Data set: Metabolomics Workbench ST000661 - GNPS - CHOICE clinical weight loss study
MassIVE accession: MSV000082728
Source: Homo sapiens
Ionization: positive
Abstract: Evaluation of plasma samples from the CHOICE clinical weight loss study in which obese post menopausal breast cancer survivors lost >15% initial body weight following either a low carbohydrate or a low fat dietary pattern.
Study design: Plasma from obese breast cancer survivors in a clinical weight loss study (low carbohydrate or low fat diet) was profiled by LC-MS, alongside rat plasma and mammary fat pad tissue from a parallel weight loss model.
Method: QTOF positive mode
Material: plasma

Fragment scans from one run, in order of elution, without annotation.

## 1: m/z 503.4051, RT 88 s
[503.4035=23.5 / 486.3568=74.1 / 485.4005=41.4 / 485.2893=90.6 / 444.2870=27.1 / 362.2769=100.0 / 360.2091=30.0 / 331.2769=30.6 / 314.2774=31.6 / 184.0725=27.4]

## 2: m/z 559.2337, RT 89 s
[559.2349=12.0 / 542.2082=100.0 / 486.1443=19.8 / 430.0826=6.9 / 353.1877=3.8 / 335.1788=4.8 / 297.1265=4.4 / 279.1145=4.9 / 271.2050=3.1 / 223.0524=6.3]

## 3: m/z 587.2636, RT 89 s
[587.2664=100.0 / 542.2071=79.0 / 483.2927=4.7 / 354.0712=3.0 / 279.1132=8.0 / 223.0538=2.3 / 217.0251=8.7 / 213.1684=3.9 / 195.0381=14.3 / 147.1178=1.9]

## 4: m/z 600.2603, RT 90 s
[600.2586=100.0 / 598.3054=1.2 / 559.2070=1.2 / 559.1573=13.6 / 542.3372=1.1 / 518.3228=2.2 / 479.1856=3.3 / 383.1413=1.0 / 59.0650=20.0]

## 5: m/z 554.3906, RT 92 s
[554.3962=16.2 / 537.4119=2.7 / 519.4060=6.1 / 519.3873=2.1 / 496.3388=100.0 / 478.3243=2.3 / 184.0731=54.0]

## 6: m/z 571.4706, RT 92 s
[571.4656=16.0 / 553.3472=38.7 / 511.3057=14.7 / 511.2092=45.5 / 479.2764=7.5 / 432.1848=5.9 / 258.0029=6.2 / 185.0755=21.8 / 184.0733=100.0 / 104.1077=18.6]

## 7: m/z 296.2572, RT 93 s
[296.2555=100.0 / 196.0404=5.8 / 195.0354=43.0 / 184.0205=33.8 / 149.0258=22.8 / 134.9780=4.8 / 116.9656=13.5]

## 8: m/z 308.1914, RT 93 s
[308.1922=12.4 / 285.1705=15.2 / 267.1653=100.0]

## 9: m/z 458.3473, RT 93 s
[458.3424=77.5 / 441.3206=100.0 / 315.1801=37.2 / 291.2317=12.9 / 271.1622=10.5 / 247.2066=16.9 / 209.1160=12.5 / 165.0954=8.7 / 121.0661=8.3 / 89.0612=7.0]

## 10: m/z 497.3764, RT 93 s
[495.7668=2.0 / 479.3314=23.4 / 314.2774=3.4 / 185.0768=31.0 / 184.0731=100.0 / 125.0005=6.9 / 105.1118=2.7 / 104.1081=9.3 / 86.0982=3.4]

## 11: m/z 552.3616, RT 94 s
[552.3583=100.0 / 534.2845=31.0 / 517.3738=6.5 / 493.2920=16.0 / 482.7499=11.1 / 478.2632=6.3 / 431.2007=11.9 / 358.2118=6.8 / 195.0344=14.1 / 104.1061=2.9]

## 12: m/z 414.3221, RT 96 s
[414.3279=83.1 / 397.2935=100.0 / 291.2260=6.0 / 271.1549=97.6 / 247.2047=7.0 / 227.1272=6.8 / 209.1211=5.1 / 165.0903=14.3 / 121.0647=21.5 / 89.0629=9.6]

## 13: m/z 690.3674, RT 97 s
[690.3685=14.1 / 496.3402=100.0 / 478.3300=5.9 / 184.0729=10.9 / 104.1083=2.3]

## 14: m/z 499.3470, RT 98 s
[499.3481=100.0 / 481.3581=2.0 / 481.3345=5.3 / 457.1517=3.8 / 313.2763=2.7 / 186.0782=8.5 / 185.0759=5.9 / 184.0728=15.7 / 124.9990=2.6 / 104.1076=3.8]

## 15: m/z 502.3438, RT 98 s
[502.3466=100.0 / 450.7637=0.9 / 443.2705=39.0 / 399.2388=3.3 / 313.2747=12.9 / 263.2541=2.7 / 161.0184=3.4 / 131.0084=6.4 / 104.1087=8.5]

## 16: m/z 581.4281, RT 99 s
[581.4238=100.0 / 564.2018=6.3 / 523.3537=8.1 / 185.0762=11.8 / 184.0721=46.8 / 125.0029=6.0 / 104.1100=7.3 / 86.1080=10.3 / 86.0958=29.1 / 71.0742=3.8]

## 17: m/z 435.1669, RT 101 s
[435.1715=100.0 / 379.1022=15.9 / 375.1919=8.2 / 229.0040=47.9 / 195.0357=3.6 / 183.0408=32.8 / 165.0307=25.8 / 159.0201=9.4 / 147.0224=3.4 / 83.0531=3.5]

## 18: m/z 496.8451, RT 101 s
[494.7704=3.6 / 478.3306=36.6 / 313.2756=6.0 / 258.1089=2.8 / 184.0735=100.0 / 166.0625=3.3 / 125.0005=9.0 / 104.1084=23.1 / 86.0981=6.7]

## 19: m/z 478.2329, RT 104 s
[436.1738=100.0 / 435.1696=19.7 / 380.1095=10.4 / 379.1068=6.1 / 230.0059=19.4 / 229.0025=56.2 / 184.0444=9.5 / 183.0420=26.9 / 165.0314=13.6 / 117.0104=6.7]

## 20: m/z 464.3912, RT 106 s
[447.3511=85.1 / 431.0787=17.8 / 411.3218=34.3 / 401.3423=17.2 / 223.1671=100.0 / 205.1571=20.2 / 187.1539=9.8 / 187.1462=14.7 / 163.1455=9.8 / 119.0899=12.5]

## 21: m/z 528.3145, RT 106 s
[528.3198=100.0 / 510.2992=16.6 / 498.7841=8.7 / 487.2069=9.7 / 469.2987=14.6 / 459.2439=8.4 / 427.0175=16.2 / 387.2898=25.0 / 339.2955=10.8 / 104.1069=8.0]

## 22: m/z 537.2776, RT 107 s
[492.2403=22.4 / 478.2114=23.6 / 477.2231=13.3 / 436.1762=100.0 / 343.1902=21.2 / 282.0620=17.0 / 281.0476=17.0 / 229.0077=41.8 / 183.0402=22.8 / 59.0637=26.4]

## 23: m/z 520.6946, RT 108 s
[502.4012=100.0 / 502.3317=58.0 / 466.3887=31.4 / 184.0724=60.5 / 124.9965=7.2 / 104.1059=9.9 / 86.1056=36.0 / 86.0960=13.5]

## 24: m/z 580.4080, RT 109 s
[580.4009=8.0 / 550.1565=2.5 / 539.1414=4.6 / 522.3558=100.0 / 504.3440=7.6 / 497.0958=2.9 / 184.0730=16.9 / 104.1096=3.4]

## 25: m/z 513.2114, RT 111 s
[513.2164=37.1 / 457.1505=100.0 / 393.1770=3.2 / 250.9848=13.3 / 187.0131=2.1]

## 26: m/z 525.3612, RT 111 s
[525.3640=100.0 / 507.3557=10.6 / 195.0319=2.9 / 186.0789=4.8 / 185.0759=4.5 / 184.0751=23.5 / 166.0591=2.4 / 124.9972=4.1 / 105.1114=1.7 / 104.1090=1.3]

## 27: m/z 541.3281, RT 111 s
[541.3314=100.0 / 500.1937=33.6 / 339.2907=13.9 / 219.1793=16.7 / 195.0408=3.5 / 184.0766=10.2 / 162.9440=6.4 / 104.1081=10.2]

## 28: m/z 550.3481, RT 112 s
[491.2386=43.0 / 435.1740=100.0 / 379.1105=14.6 / 229.0052=79.2 / 215.0815=12.4 / 184.0741=84.3 / 183.0432=24.1 / 117.0136=6.1 / 60.0694=18.2 / 59.0647=60.4]

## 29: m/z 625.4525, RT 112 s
[625.4521=100.0 / 528.3204=5.1 / 514.2496=5.0 / 431.3078=1.5 / 237.0891=9.0 / 185.0812=4.0 / 184.0722=38.6 / 104.1104=17.9]

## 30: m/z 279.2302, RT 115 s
[279.2338=24.0 / 201.0466=37.8 / 177.9471=6.9 / 173.0471=7.8 / 159.0316=6.2 / 149.0231=100.0 / 121.0289=7.9 / 98.9772=14.2 / 95.0875=5.4 / 81.0735=7.0]

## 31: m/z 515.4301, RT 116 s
[497.2305=7.5 / 459.1583=100.0 / 458.1544=29.3 / 457.7135=8.0 / 457.1418=8.0 / 456.2841=29.1 / 321.1958=6.1 / 235.0783=15.8 / 195.0364=14.3 / 104.1106=5.7]

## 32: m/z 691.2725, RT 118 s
[691.2730=100.0 / 674.2899=3.3 / 635.2037=57.8 / 631.1696=4.3 / 540.8272=5.7 / 441.1768=67.1 / 411.0504=5.5 / 411.0306=7.3 / 201.0428=11.4 / 184.0733=7.7]

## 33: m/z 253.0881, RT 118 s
[253.0887=9.3 / 195.0360=100.0 / 152.9886=2.3 / 134.9803=7.5 / 116.9690=76.5 / 114.9550=2.2 / 88.9416=3.2 / 59.0638=38.8]

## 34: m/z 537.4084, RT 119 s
[537.4084=39.0 / 502.3911=7.5 / 501.4047=8.5 / 495.1972=5.6 / 477.1815=100.0 / 436.1841=7.9 / 435.1592=10.5 / 339.2520=7.7 / 319.1949=15.0 / 228.9992=9.5]

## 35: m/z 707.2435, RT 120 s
[707.2472=78.0 / 603.2166=2.5 / 513.2150=46.2 / 457.1514=100.0 / 455.7106=2.2 / 445.0162=2.7 / 427.0124=27.2 / 324.9007=3.7 / 217.0131=8.3]

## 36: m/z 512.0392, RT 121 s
[510.3543=14.4 / 509.7254=6.1 / 494.3431=5.4 / 493.3528=19.7 / 492.3389=6.5 / 258.1085=3.1 / 185.0799=13.0 / 184.0739=100.0 / 124.9999=9.5 / 104.1080=19.1]

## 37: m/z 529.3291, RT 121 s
[529.3279=100.0 / 499.7931=5.1 / 492.3420=18.7 / 473.1257=20.4 / 445.2340=6.3 / 445.1947=4.6 / 433.2060=5.8 / 327.2892=5.7 / 309.2031=9.4 / 104.1074=11.1]

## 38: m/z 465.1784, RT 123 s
[465.1813=100.0 / 447.3417=3.2 / 409.1200=3.1 / 259.0148=51.7 / 213.0524=38.9 / 195.0448=16.2 / 165.0311=6.5 / 147.0198=8.3 / 117.0122=3.1 / 113.0057=9.9]

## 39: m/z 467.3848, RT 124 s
[467.3812=100.0 / 450.3641=21.2 / 432.3513=40.9 / 414.3484=37.5 / 414.3319=17.8 / 404.3602=95.5 / 403.3598=18.8 / 197.0519=10.5 / 59.0731=26.4 / 59.0639=39.9]

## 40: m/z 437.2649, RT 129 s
[437.2587=73.1 / 384.2206=17.1 / 384.1959=100.0 / 377.0893=22.6 / 377.0153=50.9 / 376.9388=21.2 / 243.0932=18.2 / 201.0478=20.7 / 129.0692=31.5 / 59.0636=21.3]

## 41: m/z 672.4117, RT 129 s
[631.3228=9.1 / 631.2830=12.1 / 618.0007=9.0 / 613.3464=100.0 / 612.1933=17.9 / 489.3530=63.3 / 478.1788=23.1 / 467.3745=10.4 / 441.9845=20.9 / 184.0747=20.5]

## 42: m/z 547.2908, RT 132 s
[488.2747=25.7 / 487.2704=17.5 / 487.0405=49.6 / 487.0238=25.7 / 427.0172=100.0 / 342.3092=31.3 / 341.3038=13.7 / 232.9795=34.7 / 146.9800=14.4 / 59.0644=45.1]

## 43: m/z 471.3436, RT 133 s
[471.3398=100.0 / 453.2035=7.6 / 453.1805=75.2 / 429.1771=4.4 / 411.2371=17.4 / 411.0255=17.4 / 308.9245=18.8 / 277.1017=14.3]

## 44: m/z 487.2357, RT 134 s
[487.2351=41.1 / 445.0267=6.1 / 427.0158=100.0 / 366.9431=5.5 / 324.9055=15.9 / 281.0694=15.3 / 235.1086=18.6 / 232.9841=31.5 / 217.0984=10.2 / 146.8709=7.3]

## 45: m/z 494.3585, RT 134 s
[494.3571=84.4 / 471.2031=7.5 / 453.1830=100.0 / 451.7519=3.5 / 413.0986=4.4 / 295.2017=2.8 / 240.1080=5.9 / 184.0732=3.7 / 181.0238=7.9 / 104.1070=4.4]

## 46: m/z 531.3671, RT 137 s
[508.2592=4.3 / 490.2278=100.0 / 489.2232=15.2 / 472.3079=19.9 / 472.2853=8.9 / 471.3013=10.0 / 348.3177=6.2 / 342.3099=4.0 / 233.9873=12.6 / 232.9815=21.9]

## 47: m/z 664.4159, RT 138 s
[664.4219=100.0 / 628.3895=1.1 / 604.3117=2.4 / 604.2274=2.1 / 592.4355=1.4 / 563.1588=1.3 / 546.3510=0.7 / 527.1306=1.0 / 524.3797=2.6 / 184.0723=21.6]

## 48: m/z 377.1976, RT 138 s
[377.1959=5.3 / 354.2253=2.7 / 336.2223=7.2 / 313.2044=11.2 / 295.1942=100.0]

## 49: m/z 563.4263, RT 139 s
[563.4272=100.0 / 561.6303=2.5 / 545.4080=1.5 / 504.2747=5.6 / 504.2566=2.9 / 502.7063=1.4 / 339.2501=13.6 / 283.2113=1.4 / 283.1867=4.6 / 59.0630=1.2]

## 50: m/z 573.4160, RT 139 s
[573.4192=100.0 / 555.4429=12.8 / 532.2426=6.7 / 513.3254=21.4 / 513.2439=3.3 / 513.1906=14.0 / 471.2003=4.7 / 453.1845=46.1 / 195.0358=24.2 / 116.9712=3.1]

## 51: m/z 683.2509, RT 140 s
[683.2521=73.3 / 554.8413=9.9 / 445.0255=13.8 / 427.0117=100.0 / 324.9087=10.5 / 232.9799=6.2]

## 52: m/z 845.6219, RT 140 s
[845.6255=100.0 / 827.5284=2.4 / 785.4366=5.5 / 785.4180=4.1 / 651.4812=4.0 / 651.4419=16.8 / 651.4112=4.3 / 650.4418=4.3 / 184.0724=2.4 / 104.1072=2.8]

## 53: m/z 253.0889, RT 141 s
[253.0894=10.2 / 195.0362=100.0 / 152.9883=2.7 / 134.9805=6.9 / 116.9687=80.8 / 88.9386=3.3 / 59.0640=40.0]

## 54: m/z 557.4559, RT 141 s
[557.4515=100.0 / 539.4450=10.3 / 521.4423=2.5 / 488.2762=9.8 / 453.2163=18.8 / 437.1933=9.3 / 429.2568=14.9 / 428.7547=4.6 / 342.3134=6.1]

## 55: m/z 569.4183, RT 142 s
[569.4143=100.0 / 551.4631=15.7 / 533.4530=6.2 / 524.3663=12.2 / 466.2697=8.7 / 466.2331=8.7 / 104.1109=2.7]

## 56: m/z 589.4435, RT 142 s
[589.4453=100.0 / 571.4424=20.5 / 547.3466=22.6 / 395.2138=10.7 / 395.0888=15.7 / 395.0731=34.2 / 339.2458=5.9 / 317.2124=7.7 / 201.0461=19.3 / 195.0355=10.5]

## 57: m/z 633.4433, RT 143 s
[633.4411=100.0 / 616.1628=3.6 / 615.1914=3.0 / 603.3074=3.5 / 571.1766=7.7 / 536.3597=10.5 / 498.1536=1.6 / 353.2207=2.7 / 195.0337=1.8 / 104.1095=1.5]

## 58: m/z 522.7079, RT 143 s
[504.4185=72.8 / 476.4545=21.8 / 184.0741=100.0 / 124.9997=22.3 / 104.1088=5.1]

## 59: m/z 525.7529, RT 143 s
[523.7216=3.1 / 507.3650=44.2 / 342.3085=5.4 / 258.1106=2.8 / 185.0768=28.3 / 184.0736=100.0 / 125.0004=9.9 / 105.1122=5.6 / 104.1085=22.0 / 86.0985=5.6]

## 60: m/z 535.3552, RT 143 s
[535.3559=100.0 / 524.3571=5.8 / 506.3577=8.5 / 490.3298=4.2 / 490.3098=15.4 / 341.3018=7.0 / 184.0702=27.2 / 125.0011=21.9 / 104.1085=21.8 / 86.0984=7.0]

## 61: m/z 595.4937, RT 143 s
[595.4875=60.0 / 577.4860=100.0 / 559.4684=56.1 / 523.4525=11.9 / 435.3449=22.1 / 429.3760=9.2 / 405.3668=12.5 / 403.3549=9.7 / 401.1935=16.0 / 391.3509=8.8]

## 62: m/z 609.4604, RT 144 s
[609.4601=100.0 / 415.2055=13.0 / 185.0785=12.4 / 184.0733=33.3 / 104.1038=3.7 / 86.1078=3.4 / 86.0972=13.0 / 71.0772=0.8]

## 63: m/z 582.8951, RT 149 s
[582.8943=11.3 / 524.3723=100.0 / 506.3661=7.9 / 441.7634=58.3 / 390.2181=5.1 / 321.2080=2.8 / 300.2903=25.2 / 219.1772=4.6 / 184.0726=10.9 / 104.1079=4.3]

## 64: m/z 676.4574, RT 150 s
[676.4532=100.0 / 674.3140=0.9 / 640.4771=0.8 / 640.4512=1.4 / 617.4709=1.2 / 616.1776=14.7 / 493.3580=0.7 / 482.3201=1.1 / 195.0371=2.2 / 184.0728=27.2]

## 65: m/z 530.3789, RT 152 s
[530.3789=100.0 / 489.3214=6.2 / 489.1892=12.4 / 489.1768=3.1 / 471.3269=2.3 / 471.3048=32.7 / 427.2853=5.8 / 341.3015=12.3 / 321.2091=1.3 / 161.0171=6.7]

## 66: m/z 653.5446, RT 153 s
[653.5475=100.0 / 580.2245=2.9 / 459.3412=5.7 / 371.2281=14.5 / 371.1932=1.1 / 217.0182=0.9 / 186.0786=0.8 / 184.0745=1.8 / 59.0810=3.0 / 59.0636=21.3]

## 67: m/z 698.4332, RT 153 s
[698.4410=100.0 / 696.2296=9.3 / 639.3672=42.6 / 638.3106=37.0 / 638.1513=3.8 / 594.1809=4.9 / 582.2442=7.9 / 515.3690=36.5 / 504.3035=3.4 / 184.0732=3.4]

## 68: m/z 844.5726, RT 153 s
[844.5729=100.0 / 841.8752=2.5 / 841.8281=3.3 / 784.4756=6.4 / 650.4352=32.9 / 562.3281=4.8 / 562.2953=2.7 / 546.3476=2.7 / 184.0731=5.3 / 104.1078=4.7]

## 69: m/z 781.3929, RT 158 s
[781.3942=24.9 / 764.3665=100.0 / 708.3046=13.4 / 660.2874=3.7 / 659.2847=4.3 / 652.2419=2.9 / 369.1806=4.8]

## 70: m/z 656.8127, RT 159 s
[656.8108=12.6 / 639.3129=100.0 / 637.3062=78.3 / 583.2473=39.1 / 582.2433=12.9 / 581.2423=31.9 / 527.1871=8.5 / 526.1863=4.1 / 525.1891=8.7 / 337.0208=3.8]

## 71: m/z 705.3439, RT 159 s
[705.3447=100.0 / 645.3130=15.4 / 69.0473=23.0]

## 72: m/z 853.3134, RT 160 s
[853.3146=100.0 / 659.2853=73.5 / 217.0177=33.6]

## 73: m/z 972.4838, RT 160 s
[972.4807=19.9 / 654.3309=24.4 / 637.3052=100.0 / 581.2420=15.1 / 525.1789=2.0]

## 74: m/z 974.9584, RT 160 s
[974.9506=75.9 / 966.4464=2.7 / 659.2864=76.2 / 654.3299=17.0 / 640.3162=2.1 / 639.3090=4.0 / 638.3090=5.9 / 637.3045=100.0 / 581.2403=20.5 / 525.1794=2.9]

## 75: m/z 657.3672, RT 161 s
[655.3328=3.1 / 640.3142=100.0 / 638.3080=18.0 / 637.3071=18.7 / 584.2510=30.0 / 583.2484=9.8 / 582.2412=6.6 / 581.2411=7.5 / 528.1874=5.0 / 527.1866=4.4]

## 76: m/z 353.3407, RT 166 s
[311.0193=7.0 / 293.0053=72.0 / 251.0012=13.9 / 232.9834=100.0 / 148.8902=18.7 / 146.8764=29.2 / 127.0958=9.9 / 127.0823=4.4 / 95.0866=5.1]

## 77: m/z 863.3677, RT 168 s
[863.3799=100.0 / 845.3708=6.7 / 803.2985=13.0 / 800.1930=9.7 / 718.3563=3.1 / 669.3297=45.1 / 195.0363=32.7 / 116.9683=4.9]

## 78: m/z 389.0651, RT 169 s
[389.0651=6.1 / 371.0542=16.6 / 195.0358=100.0 / 152.9891=2.4 / 134.9787=4.9 / 116.9684=38.8]

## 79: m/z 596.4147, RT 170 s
[596.4188=100.0 / 578.4901=4.9 / 561.4801=6.4 / 543.3704=22.1 / 468.3650=3.1 / 403.3553=69.2 / 402.1944=14.7 / 401.1926=6.0 / 194.0661=2.8 / 137.0595=20.6]

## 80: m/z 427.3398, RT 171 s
[367.2181=35.3 / 233.0739=9.4 / 232.9871=100.0 / 217.0152=45.2 / 165.0879=15.8]

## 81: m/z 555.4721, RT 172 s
[555.4737=100.0 / 372.1033=12.1 / 59.0709=5.6 / 59.0640=18.7]

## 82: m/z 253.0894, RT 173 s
[253.0879=8.2 / 195.0358=100.0 / 152.9877=3.8 / 134.9784=6.3 / 116.9684=89.1 / 114.9537=4.8 / 88.9375=4.1 / 59.0638=52.3]

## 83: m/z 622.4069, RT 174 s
[622.4050=100.0 / 562.3846=2.1 / 428.0079=1.1 / 184.0732=28.6 / 125.0083=0.6 / 124.9990=0.7 / 86.0993=1.4]

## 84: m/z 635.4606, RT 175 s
[635.4590=100.0 / 633.4368=0.9 / 617.4467=2.6 / 383.3062=1.0 / 373.2274=1.8 / 355.2482=2.7 / 355.2184=16.0 / 353.1968=1.1 / 337.2066=4.4 / 319.1929=2.2]

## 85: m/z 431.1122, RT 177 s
[431.1172=18.1 / 412.9376=3.0 / 237.0824=100.0 / 195.0361=51.2 / 134.9812=5.1 / 116.9813=2.4 / 116.9679=15.3 / 114.9526=3.1]

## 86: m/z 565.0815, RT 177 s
[565.0813=10.8 / 371.0532=100.0 / 353.0392=3.0 / 329.0071=16.8 / 310.9954=9.1 / 268.9471=5.4 / 195.0348=29.1 / 116.9677=2.9]

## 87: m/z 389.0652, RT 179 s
[389.0652=5.2 / 371.0536=17.7 / 195.0359=100.0 / 152.9892=2.4 / 134.9791=4.5 / 116.9687=40.3]

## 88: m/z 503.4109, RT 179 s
[503.4149=100.0 / 486.3343=6.0 / 485.3907=24.1 / 467.3904=8.9 / 439.3576=22.9 / 195.0373=21.0 / 187.1510=3.7]

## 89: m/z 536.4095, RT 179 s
[536.4022=100.0 / 320.1996=8.8 / 281.0499=4.7 / 195.0386=6.0 / 184.0713=2.5]

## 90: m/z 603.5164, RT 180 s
[603.5129=100.0 / 585.5056=2.6 / 585.3127=1.6 / 545.2818=2.0 / 435.1661=5.8 / 323.2753=30.3 / 322.2583=2.4 / 305.2610=1.3 / 195.0323=1.2 / 59.0635=1.8]

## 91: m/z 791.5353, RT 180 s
[791.5353=57.7 / 773.5444=5.7 / 731.4185=2.4 / 731.3754=7.3 / 731.3345=2.4 / 597.4501=69.2 / 195.0361=100.0 / 184.0751=2.0 / 134.9817=2.3 / 116.9700=5.6]

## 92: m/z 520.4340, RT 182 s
[503.4100=100.0 / 485.4154=51.7 / 467.3863=20.3 / 467.3723=10.1 / 391.2945=18.6 / 279.2296=11.8 / 251.2005=14.9 / 240.1626=25.5 / 239.1669=24.2 / 184.0748=9.5]

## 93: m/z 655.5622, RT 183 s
[655.5594=100.0 / 638.3149=16.8 / 638.2947=4.8 / 582.2382=5.5 / 526.1844=2.6 / 375.1849=0.9 / 59.0643=13.6]

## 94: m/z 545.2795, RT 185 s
[462.9192=5.0 / 435.1790=53.7 / 435.1608=100.0 / 379.0972=31.9 / 229.0302=3.5 / 229.0015=62.7 / 195.0325=9.8 / 183.0421=28.5 / 144.9461=8.4]

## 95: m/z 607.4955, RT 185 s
[607.4922=100.0 / 59.0638=6.2]

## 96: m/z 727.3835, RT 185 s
[727.3857=100.0 / 667.2917=13.8]

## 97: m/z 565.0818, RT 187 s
[565.0807=5.8 / 371.0546=100.0 / 353.0429=2.3 / 329.0066=15.8 / 310.9961=5.1 / 268.9500=4.2 / 195.0356=31.7 / 116.9681=4.4]

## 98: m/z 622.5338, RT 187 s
[622.5420=100.0 / 622.5306=100.0 / 503.2794=30.0 / 429.3899=41.5 / 429.3630=55.4 / 341.2565=67.8 / 184.0750=18.1]

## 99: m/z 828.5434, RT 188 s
[828.5367=100.0 / 810.5401=5.1 / 810.4603=4.3 / 778.5069=1.5 / 769.4475=3.5 / 768.4637=1.5 / 768.4070=3.5 / 634.4438=5.7 / 634.1708=2.7 / 184.0730=15.1]

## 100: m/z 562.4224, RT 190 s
[562.4278=94.0 / 502.2731=12.1 / 368.2861=10.9 / 236.9717=2.8 / 218.0386=4.0 / 218.0217=18.6 / 217.0184=100.0]

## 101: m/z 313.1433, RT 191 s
[277.0302=18.1 / 217.0172=5.3 / 205.1006=10.4 / 149.0235=100.0 / 119.0854=4.0 / 91.0561=79.4 / 57.0730=8.2]

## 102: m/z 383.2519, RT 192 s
[383.2544=51.0 / 341.2356=17.6 / 324.2431=2.3 / 324.2281=2.6 / 323.2262=100.0 / 253.1640=2.0 / 56.9676=2.6]

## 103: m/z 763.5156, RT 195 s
[763.5101=100.0 / 727.5396=32.9 / 722.4399=6.3 / 705.4622=5.4 / 704.3954=8.5 / 653.5054=19.3 / 635.4875=23.8 / 419.2251=6.8 / 327.2256=8.8 / 309.2062=8.9]

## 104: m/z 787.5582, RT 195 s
[787.5570=100.0 / 727.5327=21.9 / 705.4753=8.4 / 667.5344=4.7 / 653.4964=16.4 / 635.4828=7.5 / 443.2695=68.1 / 401.2576=8.4 / 383.2482=10.4 / 309.2086=27.0]

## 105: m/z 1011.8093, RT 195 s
[1011.8113=95.0 / 951.6166=5.4 / 727.5410=11.7 / 685.5385=3.5 / 667.5189=100.0 / 653.4945=3.3 / 635.4995=3.3 / 309.2117=6.4]

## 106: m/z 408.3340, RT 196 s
[367.2935=19.9 / 362.3055=31.5 / 307.2478=38.2 / 266.1725=36.5 / 250.1786=100.0 / 221.1759=87.9 / 220.1659=10.7 / 206.1529=14.4 / 178.1203=20.9 / 81.0208=19.1]

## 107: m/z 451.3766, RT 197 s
[451.3744=100.0 / 323.2358=11.2 / 309.2516=5.8 / 306.1413=5.8 / 59.0636=3.8]

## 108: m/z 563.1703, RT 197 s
[563.1683=100.0 / 533.1530=13.8 / 481.2179=11.5 / 217.0088=3.9 / 117.0112=15.7 / 75.0027=1.5]

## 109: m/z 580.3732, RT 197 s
[580.3686=3.2 / 562.4764=17.3 / 539.2307=6.2 / 522.2506=4.6 / 520.2709=4.5 / 219.2024=2.9 / 219.1743=25.6 / 218.0178=2.9 / 195.0348=100.0 / 116.9693=12.7]

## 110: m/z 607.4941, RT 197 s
[607.4995=100.0 / 431.3869=64.3 / 413.2658=12.1 / 323.2488=12.5 / 323.2266=72.2 / 291.1962=13.5 / 165.0909=27.4]

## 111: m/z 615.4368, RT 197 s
[615.4389=100.0 / 613.4742=5.1 / 598.5236=6.7 / 597.4114=5.1 / 555.2104=9.7 / 421.3646=2.8 / 421.2346=10.6 / 319.2253=4.9 / 282.2584=4.6 / 217.0179=17.8]

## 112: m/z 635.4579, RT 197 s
[635.4531=100.0 / 373.2257=5.9 / 355.2348=5.7 / 355.2119=19.6 / 337.2027=5.6 / 195.0382=3.2]

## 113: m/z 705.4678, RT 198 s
[705.4661=100.0 / 687.4828=3.7 / 645.3494=14.0 / 184.0801=7.5 / 184.0697=1.7]

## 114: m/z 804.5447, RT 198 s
[804.5362=100.0 / 786.5187=2.0 / 705.4725=2.8 / 184.0746=10.2]

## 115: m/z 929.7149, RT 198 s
[929.7098=100.0 / 645.3559=12.8 / 541.3875=1.7]

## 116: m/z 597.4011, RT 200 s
[580.4951=6.2 / 580.3796=11.7 / 579.4975=24.4 / 561.4768=8.8 / 537.1734=7.5 / 403.2025=9.1 / 319.2235=15.3 / 301.2128=7.0 / 219.1744=100.0 / 195.0398=7.2]

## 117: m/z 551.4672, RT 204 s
[551.4613=100.0 / 533.4847=12.4 / 533.4543=96.9 / 515.4584=32.4 / 515.4424=8.1 / 497.4343=26.6 / 487.4473=7.9 / 459.3672=7.7 / 431.2488=6.2 / 417.3869=7.3]

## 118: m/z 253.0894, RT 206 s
[253.0893=6.4 / 195.0366=100.0 / 152.9900=4.9 / 134.9791=6.1 / 116.9685=86.5 / 114.9514=3.8 / 88.9376=3.3 / 59.0646=47.2]
